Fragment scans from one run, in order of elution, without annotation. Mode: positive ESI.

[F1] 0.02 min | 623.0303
331.9548	16
393.9708	20
413.9779	14
415.9726	14
455.9880	21
475.9963	20
477.9885	34
540.0047	100
558.0164	34
623.0319	88

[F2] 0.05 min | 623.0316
331.9527	11
351.9617	12
393.9707	23
413.9753	16
455.9864	24
475.9910	19
477.9887	39
540.0064	91
558.0190	33
623.0325	100

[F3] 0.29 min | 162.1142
95.0567	5
102.0956	100
103.0436	76
103.0956	9
104.0478	7
162.1125	86

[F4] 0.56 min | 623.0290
331.9565	15
393.9685	26
413.9767	17
415.9625	13
455.9850	21
475.9912	27
477.9872	34
540.0048	100
558.0177	37
623.0306	76

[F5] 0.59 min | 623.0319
331.9550	16
393.9700	22
413.9786	17
415.9733	24
455.9855	28
475.9907	27
477.9890	38
540.0031	100
558.0112	30
623.0337	91

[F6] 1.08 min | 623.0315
393.9733	22
413.9770	15
415.9757	18
455.9861	17
475.9940	21
477.9889	42
540.0073	100
541.0098	14
558.0137	31
623.0319	83

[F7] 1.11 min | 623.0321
331.9527	16
393.9693	21
413.9769	13
415.9704	16
455.9871	22
475.9930	26
477.9899	35
540.0065	100
558.0146	31
623.0323	79

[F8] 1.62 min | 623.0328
331.9527	14
393.9696	25
413.9799	15
415.9686	14
455.9873	21
475.9937	21
477.9902	32
540.0065	100
558.0165	38
623.0309	84

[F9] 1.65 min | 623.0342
331.9518	15
393.9734	22
413.9801	16
415.9712	14
455.9878	23
475.9976	27
477.9884	40
540.0070	100
558.0179	36
623.0328	93

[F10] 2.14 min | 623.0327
331.9531	16
393.9705	35
413.9756	19
415.9745	19
455.9854	18
475.9919	24
477.9894	42
540.0048	100
558.0196	34
623.0316	91

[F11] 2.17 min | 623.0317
393.9703	28
413.9774	16
415.9737	14
455.9843	18
475.9925	26
477.9867	48
540.0042	100
541.0083	13
558.0195	36
623.0325	78

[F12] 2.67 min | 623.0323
393.9682	25
413.9732	17
415.9721	14
455.9888	24
475.9917	25
477.9876	40
540.0053	100
541.0115	14
558.0177	37
623.0295	91

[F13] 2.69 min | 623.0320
331.9541	15
393.9680	24
413.9776	22
415.9742	16
455.9873	18
475.9927	28
477.9878	40
540.0073	100
558.0165	30
623.0321	85

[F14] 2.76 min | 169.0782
115.0568	20
135.0149	2
142.0661	15
149.0292	2
169.0773	100

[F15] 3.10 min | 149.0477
98.9795	16
115.0074	35
133.0145	100
134.0192	11
135.0174	30
142.0503	12
146.0312	19

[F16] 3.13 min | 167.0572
98.0508	40
102.9782	41
119.0484	54
121.0222	34
121.9846	34
130.0554	36
133.0182	89
139.0035	34
151.0276	100
167.0603	75

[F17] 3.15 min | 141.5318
107.0212	17
113.0155	16
113.9685	33
114.9592	30
123.0935	14
126.9570	16
127.0525	15
132.9433	17
132.9680	100
137.0114	24

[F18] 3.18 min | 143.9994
100.9940	36
114.9539	100
122.0212	48
130.0215	83
132.9659	60
134.9507	27
135.1001	26

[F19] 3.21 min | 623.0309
331.9528	14
393.9692	22
413.9756	18
455.9867	19
475.9911	23
477.9913	32
540.0065	100
541.0060	12
558.0185	29
623.0305	76

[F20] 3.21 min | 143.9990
112.1150	39
114.9565	62
130.0218	32
132.9626	100
133.0147	55

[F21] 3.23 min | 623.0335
331.9565	19
393.9678	23
413.9763	17
415.9727	17
455.9850	20
475.9952	22
477.9909	37
540.0074	100
558.0141	32
623.0356	91

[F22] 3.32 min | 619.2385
255.1135	100
256.1208	18
283.1075	24
301.1170	82
302.1211	16
393.9713	20
475.9906	17
477.9887	29
540.0040	79
558.0198	30

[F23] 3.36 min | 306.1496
186.1179	18
199.1197	19
214.1138	18
227.1195	100
245.1284	20
255.1168	22
259.1412	27
273.1210	79
287.1379	97
288.1439	29

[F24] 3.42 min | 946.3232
269.0262	8
301.0887	7
341.1187	7
550.1379	10
581.2375	7
622.0236	9
644.1618	7
662.1735	22
944.3280	17
946.3359	100

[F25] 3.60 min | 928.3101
273.1211	1
361.0483	2
457.1041	1
644.1609	1
907.3344	4
908.3376	5
909.3350	1
910.3376	1
926.3168	6
928.3159	100

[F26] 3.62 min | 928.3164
301.1083	1
323.0699	1
363.0630	1
644.1754	2
907.3358	5
908.3234	2
909.3400	2
910.2980	1
926.3040	7
928.3143	100

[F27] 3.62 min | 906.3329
301.1188	23
355.0735	11
429.0847	9
576.2531	10
622.1973	15
623.1884	10
640.2000	9
734.2494	11
888.3251	18
906.3360	100

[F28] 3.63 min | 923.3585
255.1213	15
301.0799	13
301.1211	46
323.1096	13
604.1626	14
888.3436	13
906.3331	100
907.2347	15
907.3457	61
908.3342	17

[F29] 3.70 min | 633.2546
227.0878	3
227.1163	6
241.0989	10
255.1136	100
256.1146	16
257.1247	5
283.1071	26
284.1108	6
301.1182	85
302.1192	15

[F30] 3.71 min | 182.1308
124.0544	74
125.0507	5
126.0674	10
138.0684	7
139.0773	100
140.0825	16
141.0822	4
152.0875	3
153.0916	8
154.1383	3

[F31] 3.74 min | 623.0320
393.9715	20
413.9758	15
415.9736	13
455.9847	21
475.9934	20
477.9897	38
540.0065	100
541.0120	12
558.0163	31
623.0324	93

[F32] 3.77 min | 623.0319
393.9699	24
413.9777	14
415.9707	15
455.9899	21
475.9920	19
477.9872	37
540.0047	100
541.0110	14
558.0186	34
623.0321	95

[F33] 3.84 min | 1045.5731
335.2361	11
460.2505	34
461.2545	10
462.2632	12
478.2611	33
496.2710	24
514.2816	50
515.2855	14
532.2926	100
533.2966	26

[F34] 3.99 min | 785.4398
208.0655	21
337.2502	24
462.2647	100
463.2698	32
480.2738	18
498.2833	23
516.2980	37
520.2634	20
538.2792	98
539.2843	29

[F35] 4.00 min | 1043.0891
462.2660	60
463.2681	21
480.2738	24
498.2876	42
516.2977	100
517.3030	30
538.2784	73
539.2833	26
1031.5979	31
1032.5989	19

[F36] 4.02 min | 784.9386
208.0660	25
337.2505	28
462.2661	100
463.2670	26
480.2792	24
498.2865	25
516.2979	38
520.2694	18
538.2815	98
539.2806	30

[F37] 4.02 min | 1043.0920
462.2669	56
463.2687	17
480.2780	22
498.2867	47
516.2983	100
517.3006	34
538.2797	81
539.2824	23
1031.5995	30
1032.6021	19

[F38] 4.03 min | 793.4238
208.0652	23
337.2542	34
338.2565	8
462.2663	100
463.2719	29
464.2647	12
480.2772	15
498.2839	13
500.2162	17
516.2921	17

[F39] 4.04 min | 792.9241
208.0636	30
337.2494	33
462.2666	100
463.2690	40
464.2668	10
480.2766	14
498.2820	14
500.2136	18
516.2979	18
518.2308	8

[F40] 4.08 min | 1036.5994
337.2511	21
462.2658	100
463.2690	76
464.2666	33
480.2757	21
498.2866	29
499.2897	22
516.2969	45
517.3007	36
518.2988	17

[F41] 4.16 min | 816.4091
208.0659	8
255.1133	35
256.1154	6
257.1289	3
283.1069	7
301.1178	100
302.1216	18
337.2531	6
462.2672	12
463.2637	3

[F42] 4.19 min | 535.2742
148.0057	23
208.0659	71
337.2522	69
413.2672	20
462.2670	100
463.2685	36
484.2477	21
500.2159	44
502.2576	19
518.2212	30

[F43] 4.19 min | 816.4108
208.0659	14
255.1142	38
256.1154	8
283.1118	10
301.1185	100
302.0924	5
302.1261	14
337.2507	11
462.2596	17
463.2732	9

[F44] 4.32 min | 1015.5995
208.0661	13
337.2523	19
462.2659	100
463.2696	27
464.2806	69
465.2834	23
480.2748	19
498.2867	24
516.2991	36
522.2850	11

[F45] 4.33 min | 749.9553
201.1651	2
208.0676	2
339.2664	4
464.2811	100
465.2843	31
466.2832	9
467.2872	2
482.2908	12
483.2974	4
500.3004	2

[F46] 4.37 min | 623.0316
393.9685	20
413.9759	15
415.9736	14
455.9868	18
475.9952	23
477.9897	35
540.0054	100
541.0054	13
558.0171	29
623.0308	96

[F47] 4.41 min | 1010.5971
462.2659	20
464.2809	100
465.2844	29
482.2923	37
483.2924	11
498.2863	13
500.3030	15
516.2990	28
522.2858	50
523.2909	18

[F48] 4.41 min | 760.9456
462.2651	11
464.2812	100
465.2851	30
466.2850	12
482.2913	14
486.2611	22
504.2740	17
505.2786	6
522.2841	44
523.2867	13

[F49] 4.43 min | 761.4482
462.2658	8
464.2814	100
465.2824	29
466.2822	10
482.2936	13
486.2658	18
504.2765	19
505.2802	8
522.2861	43
523.2888	15

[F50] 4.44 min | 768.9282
126.0287	2
208.0640	3
339.2689	5
464.2821	100
465.2835	25
466.2818	10
482.2877	9
502.2292	6
503.2332	4
522.2836	4

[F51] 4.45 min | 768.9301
201.1622	3
208.0674	6
215.1800	3
339.2718	6
464.2815	100
465.2856	34
466.2830	9
482.2914	10
502.2307	6
522.2861	5

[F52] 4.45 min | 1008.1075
462.2653	13
464.2820	100
465.2862	33
466.2842	21
482.2939	44
483.2950	14
500.3021	17
516.2976	20
522.2839	51
523.2896	14

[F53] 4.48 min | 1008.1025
462.2680	13
464.2806	100
465.2858	33
466.2799	20
482.2941	50
483.2975	16
500.2990	22
516.2982	23
522.2844	52
523.2873	16

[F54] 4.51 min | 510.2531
126.0245	44
148.0066	46
199.1490	21
201.1654	100
206.0519	22
339.2586	21
464.2831	35
474.2268	73
486.2610	58
504.2782	20

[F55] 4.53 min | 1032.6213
339.2740	3
399.3206	5
417.3306	5
464.2813	100
465.2894	28
466.2845	5
482.2927	14
500.2992	4
522.2876	3
965.5153	3

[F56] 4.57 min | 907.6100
337.2525	23
354.2793	100
355.2804	22
372.2875	49
373.2933	14
390.2981	11
408.3108	35
409.3114	9
464.2831	32
465.2816	9

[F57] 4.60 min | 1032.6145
399.3217	7
417.3357	6
464.2813	100
465.2843	28
466.2839	10
482.2918	15
483.2927	4
500.3060	4
522.2841	5
965.5126	3

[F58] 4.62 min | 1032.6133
399.3222	8
400.3286	3
417.3344	7
464.2818	100
465.2845	32
466.2832	9
482.2895	16
483.2978	5
500.3006	5
522.2828	4

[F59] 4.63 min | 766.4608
208.0681	2
339.2637	3
399.3249	3
417.3400	4
464.2816	100
465.2859	30
466.2834	8
482.2959	10
483.2966	5
522.2885	3

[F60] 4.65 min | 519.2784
126.0237	17
148.0064	27
208.0647	50
337.2527	22
339.2671	26
462.2662	21
464.2811	100
465.2837	28
486.2621	47
502.2312	28

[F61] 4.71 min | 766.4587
208.0669	3
339.2715	5
399.3240	6
417.3384	4
464.2805	100
465.2858	31
466.2804	8
482.2905	12
500.3047	4
522.2849	3

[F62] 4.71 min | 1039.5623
255.2083	32
464.2829	100
465.2872	45
466.2880	23
478.2591	28
482.2917	17
490.2599	22
504.2718	17
522.2808	36
965.4958	15

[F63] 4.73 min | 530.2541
145.0635	15
213.1653	10
253.1940	38
255.2092	13
281.2284	14
308.1672	14
381.3135	45
399.3241	100
400.3282	10
417.3368	18

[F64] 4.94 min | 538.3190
126.0256	95
159.1201	35
161.1363	33
184.0752	100
201.1630	88
215.1815	66
236.0600	80
321.2612	88
340.1619	30
502.2918	58

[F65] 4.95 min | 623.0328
393.9688	19
413.9777	14
415.9736	13
455.9856	18
475.9945	22
477.9905	36
540.0067	100
541.0111	12
558.0191	28
623.0340	95

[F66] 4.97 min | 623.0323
393.9701	21
413.9727	13
415.9719	14
455.9870	19
475.9931	23
477.9896	34
540.0078	100
541.0087	10
558.0162	29
623.0349	91

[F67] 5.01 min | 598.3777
120.0130	11
138.0260	10
162.0239	100
180.0317	17
255.2148	16
383.3230	11
573.2780	9
577.2701	11
595.2765	22
596.2862	16

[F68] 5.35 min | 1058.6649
441.3322	22
442.3363	7
459.3432	20
460.3480	6
504.3131	6
506.3282	100
507.3307	32
508.3330	8
524.3375	9
539.3004	12

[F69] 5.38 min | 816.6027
211.2082	2
252.2690	4
264.2710	2
282.2785	100
283.2823	22
284.2889	2
300.2894	24
301.2906	4

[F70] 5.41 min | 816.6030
252.2691	4
264.2670	3
282.2787	100
283.2834	19
284.2836	2
300.2899	26
301.2945	4
383.3294	3
441.3296	2
463.2840	2

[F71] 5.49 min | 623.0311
393.9725	37
397.3098	31
413.9744	21
415.9730	19
455.9893	25
475.9913	31
477.9887	47
540.0054	100
558.0184	44
623.0338	93

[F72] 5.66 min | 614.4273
109.1049	13
141.0188	15
175.1454	9
203.1792	16
215.1801	35
255.2071	12
313.2659	10
367.3345	100
368.3376	12
385.3413	14

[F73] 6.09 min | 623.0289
393.9725	22
413.9732	15
415.9703	14
455.9879	28
475.9938	19
477.9885	37
540.0060	100
541.0062	17
558.0097	28
623.0336	91

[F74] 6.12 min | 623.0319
331.9606	16
393.9683	31
415.9696	18
455.9877	14
475.9950	23
477.9839	41
540.0037	100
541.0109	17
558.0228	34
623.0336	90

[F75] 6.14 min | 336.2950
126.0656	42
139.0398	9
139.0762	100
140.0800	22
153.0656	9
252.2639	9
266.2865	63
267.2896	12
308.3038	43
334.2971	11

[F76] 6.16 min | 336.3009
95.0924	1
124.0527	4
126.0654	6
139.0749	12
140.0836	2
266.2833	5
267.2823	2
308.3137	3
309.3052	1
336.2973	100

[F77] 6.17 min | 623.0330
283.0196	13
393.9707	27
413.9778	13
455.9893	23
475.9966	22
477.9886	37
540.0048	91
541.0074	13
558.0120	29
623.0319	100

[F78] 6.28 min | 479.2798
149.1337	7
161.1000	6
161.1347	13
175.1135	10
175.1472	6
189.1657	7
245.2263	19
381.3145	100
382.3175	24
383.3197	6

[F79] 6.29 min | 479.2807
147.1199	6
149.1353	6
161.0982	10
161.1349	17
163.1144	6
175.1143	12
189.1651	10
245.2273	21
381.3122	100
382.3155	32

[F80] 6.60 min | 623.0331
283.0216	18
393.9716	22
413.9746	19
455.9856	25
475.9939	23
477.9888	35
540.0069	100
541.0070	17
558.0184	34
623.0324	97

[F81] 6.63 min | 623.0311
331.9548	16
341.3042	14
393.9715	24
415.9709	16
455.9897	32
475.9955	26
477.9885	33
540.0095	100
558.0119	33
623.0309	97

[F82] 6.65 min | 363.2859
97.0713	19
126.0422	22
126.0718	93
139.0795	52
156.0729	33
172.0202	23
281.2317	24
294.3105	56
336.3263	40
363.2837	100

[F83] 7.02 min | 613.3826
98.9849	5
152.9878	5
159.0943	5
184.0767	5
298.1325	5
308.0536	5
314.2666	6
595.3843	5
611.4311	5
613.3828	100

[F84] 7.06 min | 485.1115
184.0771	9
223.0609	16
225.0467	24
227.0411	20
300.0735	9
301.0627	18
302.0653	9
319.1074	13
375.1746	19
485.1121	100

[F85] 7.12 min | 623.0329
331.9518	17
393.9731	22
413.9721	21
415.9705	20
455.9833	14
475.9966	20
477.9846	45
540.0062	92
558.0134	31
623.0323	100

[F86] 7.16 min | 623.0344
351.9611	15
393.9676	32
413.9749	17
415.9670	16
455.9921	27
475.9889	21
477.9887	46
540.0059	100
558.0121	30
623.0337	94

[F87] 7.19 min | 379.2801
98.9797	5
167.0282	5
184.0606	5
210.1306	14
287.1462	9
337.2162	7
339.2222	7
341.2129	6
357.2298	5
379.2764	100

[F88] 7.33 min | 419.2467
184.0736	7
210.1279	100
211.1336	19
235.1359	8
327.1843	44
328.1823	12
343.1569	33
344.1590	10
403.2180	14
419.2454	82

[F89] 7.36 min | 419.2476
184.0770	29
210.1308	100
211.1294	17
250.1674	17
264.2702	11
327.1815	36
328.1878	12
343.1545	40
344.1582	11
403.2224	14

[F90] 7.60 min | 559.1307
223.0653	4
225.0524	5
227.0424	6
285.0116	3
299.0611	3
300.0632	4
301.0572	5
357.0705	6
358.0669	3
559.1315	100

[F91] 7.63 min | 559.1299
223.0593	5
225.0433	7
285.0109	3
287.0051	5
299.0643	5
300.0609	4
301.0575	9
356.0689	4
357.0697	5
559.1302	100

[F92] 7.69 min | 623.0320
331.9525	17
393.9657	29
413.9792	17
455.9848	21
475.9893	26
477.9880	43
540.0060	98
541.0026	15
558.0161	32
623.0354	100

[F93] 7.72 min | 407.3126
121.1070	8
125.0071	11
184.0277	12
184.0751	100
185.0738	10
233.1104	6
264.2657	55
265.2702	11
361.3212	8
405.2865	9

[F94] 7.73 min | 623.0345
393.9704	23
413.9825	20
415.9690	14
455.9907	16
475.9896	24
477.9849	43
540.0056	100
541.0047	15
558.0133	31
623.0297	87

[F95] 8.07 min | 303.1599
134.0903	10
222.1178	40
226.0894	14
229.1259	26
231.1248	15
234.1093	22
241.1245	34
242.1263	10
243.1146	30
252.1260	100

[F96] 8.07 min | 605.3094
165.0935	17
503.2461	2
504.2461	5
545.2417	3
563.1379	3
563.2672	100
564.2582	27
565.2728	6
603.4500	3
605.3118	94

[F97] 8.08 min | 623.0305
393.9701	19
413.9789	15
415.9664	18
455.9913	19
475.9932	21
477.9863	54
540.0120	100
541.0067	15
558.0151	35
623.0330	96

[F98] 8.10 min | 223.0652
149.0171	20
169.0380	47
190.9679	20
191.0057	36
192.9955	18
196.9764	27
207.0377	100
208.0290	19
209.0121	85
211.0151	18

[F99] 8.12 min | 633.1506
223.0635	4
225.0431	3
225.0609	3
227.0430	4
285.0105	6
287.0064	5
299.0549	5
301.0609	4
357.0644	5
633.1505	100

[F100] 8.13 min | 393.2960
149.0274	75
150.0358	7
184.0569	17
184.0746	33
225.0574	6
264.2663	27
265.2697	13
281.1641	11
391.2868	6
393.2963	100

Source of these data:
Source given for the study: animalia
MS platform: maXis
Preparation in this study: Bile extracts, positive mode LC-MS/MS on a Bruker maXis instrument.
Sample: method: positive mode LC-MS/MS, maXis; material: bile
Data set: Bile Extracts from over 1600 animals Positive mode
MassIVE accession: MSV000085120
